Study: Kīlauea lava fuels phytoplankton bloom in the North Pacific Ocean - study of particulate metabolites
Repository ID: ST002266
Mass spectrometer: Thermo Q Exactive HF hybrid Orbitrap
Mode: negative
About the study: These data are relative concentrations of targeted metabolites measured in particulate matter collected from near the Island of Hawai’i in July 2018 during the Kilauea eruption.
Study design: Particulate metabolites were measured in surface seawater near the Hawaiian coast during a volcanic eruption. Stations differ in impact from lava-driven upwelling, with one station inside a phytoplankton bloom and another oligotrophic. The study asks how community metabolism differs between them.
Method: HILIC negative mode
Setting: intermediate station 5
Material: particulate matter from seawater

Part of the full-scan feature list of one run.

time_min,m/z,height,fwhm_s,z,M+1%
0.79,137.0266,6.4e4,7,-,-
0.80,109.0396,3.3e5,9,-,-
0.80,82.0399,1.7e5,7,-,-
0.80,68.0129,1.6e5,7,-,-
0.82,96.9837,1.0e5,37,-,-
0.82,87.0076,9.1e4,17,-,-
0.82,60.9797,8.6e4,7,-,-
0.85,222.9697,8.6e4,11,-,-
0.88,60.9568,1.7e5,21,-,-
0.88,61.0088,1.3e5,32,-,-
0.90,125.8990,9.0e4,7,-,-
0.90,118.9317,8.4e4,17,-,-
0.90,281.2488,7.9e4,20,-,-
0.91,60.9668,1.5e5,10,-,-
0.93,60.9772,1.1e5,12,-,-
0.93,325.1844,8.0e4,11,-,-
0.95,206.0465,8.1e4,14,-,-
0.96,72.9919,8.6e4,15,-,-
0.96,236.8707,8.5e4,16,-,-
0.98,280.2649,1.1e5,60,-,-
0.98,194.9396,6.2e4,7,-,-
0.99,87.0076,7.1e4,9,-,-
0.99,117.0183,6.3e4,7,-,-
1.01,61.0053,9.5e4,16,-,-
1.07,238.1087,9.7e4,7,-,-
1.07,174.9541,7.5e4,19,-,-
1.09,137.0265,5.1e4,8,-,-
1.10,212.8723,6.9e4,7,-,-
1.12,227.7661,1.2e5,8,-,-
1.12,61.0358,1.0e5,8,-,-
1.15,250.1451,1.0e5,15,-,-
1.15,129.0911,7.3e4,14,-,-
1.16,164.0347,7.7e4,24,-,-
1.16,118.9318,5.9e4,7,-,-
1.18,61.0270,1.8e5,64,-,-
1.18,60.9669,1.1e5,13,-,-
1.18,212.9375,8.8e4,25,-,-
1.20,562.8751,6.0e4,10,-,-
1.24,79.9561,8.2e4,8,-,-
1.26,102.0549,9.3e4,33,-,-
